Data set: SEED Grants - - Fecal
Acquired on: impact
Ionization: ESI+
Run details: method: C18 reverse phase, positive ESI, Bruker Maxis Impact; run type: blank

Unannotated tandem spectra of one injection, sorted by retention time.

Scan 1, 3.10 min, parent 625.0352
strong (>30%): 622.029
medium (5-30%): 623.032 540.006
weak (<5%): 558.016 477.989 475.993 455.987 393.970

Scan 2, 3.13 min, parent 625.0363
strong (>30%): 622.029
medium (5-30%): 623.032 540.006
weak (<5%): 558.017 477.989 475.995 455.988 393.970

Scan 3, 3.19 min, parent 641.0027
strong (>30%): 602.023
medium (5-30%): 641.004 637.980 622.031 603.024 582.013 562.019 540.004 538.023 518.001
weak (<5%): 604.033 542.023 455.987

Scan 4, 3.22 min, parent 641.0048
strong (>30%): 602.022
medium (5-30%): 640.998 637.978 622.034 603.018 582.011 562.011 540.006 518.003

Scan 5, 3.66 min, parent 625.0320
strong (>30%): 622.029
medium (5-30%): 623.032 540.006
weak (<5%): 558.016 477.990 475.993

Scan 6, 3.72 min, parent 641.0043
strong (>30%): 602.026
medium (5-30%): 641.004 603.028 582.009 562.012 540.008 518.006

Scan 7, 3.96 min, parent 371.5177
strong (>30%): 359.257 351.969 331.955 313.946 311.948 297.991 287.955 269.931 247.932 58.963

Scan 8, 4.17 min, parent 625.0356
strong (>30%): 622.029
medium (5-30%): 623.032 540.006
weak (<5%): 558.016 477.990 475.994 455.987 393.970

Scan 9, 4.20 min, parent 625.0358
strong (>30%): 622.029
medium (5-30%): 623.032 540.006
weak (<5%): 558.017 477.990 475.993

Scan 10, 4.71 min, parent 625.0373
strong (>30%): 622.029
medium (5-30%): 623.032 540.006
weak (<5%): 558.017 477.990 475.993

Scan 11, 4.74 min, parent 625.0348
strong (>30%): 622.029
medium (5-30%): 623.032 540.007
weak (<5%): 558.017 477.991 475.994

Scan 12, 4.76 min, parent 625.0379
strong (>30%): 622.029
medium (5-30%): 623.032 540.006
weak (<5%): 558.017 477.990 475.994 455.988

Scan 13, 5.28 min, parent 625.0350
strong (>30%): 622.029
medium (5-30%): 623.032 540.007
weak (<5%): 558.016 477.989 475.995 455.988 393.971

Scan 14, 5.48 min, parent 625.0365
strong (>30%): 622.029
medium (5-30%): 623.032 540.006
weak (<5%): 558.016 477.989 475.994 455.988 393.971

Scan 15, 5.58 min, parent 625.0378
strong (>30%): 622.029
medium (5-30%): 623.032 540.006
weak (<5%): 558.017 477.989 475.993 455.987 393.970

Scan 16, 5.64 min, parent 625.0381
strong (>30%): 622.029
medium (5-30%): 623.032 540.006
weak (<5%): 558.016 477.989 475.994 393.971

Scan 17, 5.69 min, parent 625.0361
strong (>30%): 622.029
medium (5-30%): 623.032 540.006
weak (<5%): 558.017 477.989 475.993 393.971

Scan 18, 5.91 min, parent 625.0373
strong (>30%): 622.029
medium (5-30%): 623.032 540.007
weak (<5%): 558.015 477.989

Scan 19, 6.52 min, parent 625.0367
strong (>30%): 622.029
medium (5-30%): 623.032 540.006
weak (<5%): 558.017 477.989 475.994

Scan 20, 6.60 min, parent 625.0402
strong (>30%): 622.029
medium (5-30%): 623.032 540.006
weak (<5%): 558.017 477.989 475.994 455.988 393.971

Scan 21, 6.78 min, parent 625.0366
strong (>30%): 622.028
medium (5-30%): 623.031 540.005
weak (<5%): 558.016 477.988 475.993 393.970

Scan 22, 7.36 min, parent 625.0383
strong (>30%): 622.029
medium (5-30%): 623.032 540.006
weak (<5%): 558.017 477.989 475.994 455.988 393.970

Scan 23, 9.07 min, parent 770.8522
strong (>30%): 226.952
medium (5-30%): 430.911 362.929 294.936 184.072 158.965 90.978
weak (<5%): 184.887

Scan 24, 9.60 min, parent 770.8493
strong (>30%): 226.951
medium (5-30%): 627.532 430.917 362.928 294.944 265.963 216.924 158.964 90.977
weak (<5%): 388.850 227.955

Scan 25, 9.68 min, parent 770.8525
strong (>30%): 226.952
medium (5-30%): 430.914 362.925 294.941 265.960 158.965
weak (<5%): 627.534 320.870 252.876 90.976

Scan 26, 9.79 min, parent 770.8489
strong (>30%): 226.952
medium (5-30%): 627.527 430.913 362.926 294.939 227.959 216.924 158.964 129.988 90.976
weak (<5%): 359.877 320.863 265.965

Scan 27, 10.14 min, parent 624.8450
strong (>30%): 622.029
medium (5-30%): 623.033 540.006
weak (<5%): 558.017 477.991 393.970 226.951

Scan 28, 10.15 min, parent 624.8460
strong (>30%): 622.028
medium (5-30%): 623.032 540.006
weak (<5%): 558.016 477.988 475.994 455.984 226.953

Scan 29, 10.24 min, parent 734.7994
strong (>30%): 226.952 158.964
medium (5-30%): 362.928 294.941 265.962 216.922 129.987 90.977
weak (<5%): 430.917 255.936 243.944 227.953 218.920 197.972

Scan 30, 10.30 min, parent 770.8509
strong (>30%): 226.952
medium (5-30%): 430.913 362.928 294.938 265.964 227.955 158.965 90.976
weak (<5%): 363.932 243.943 216.924 129.988
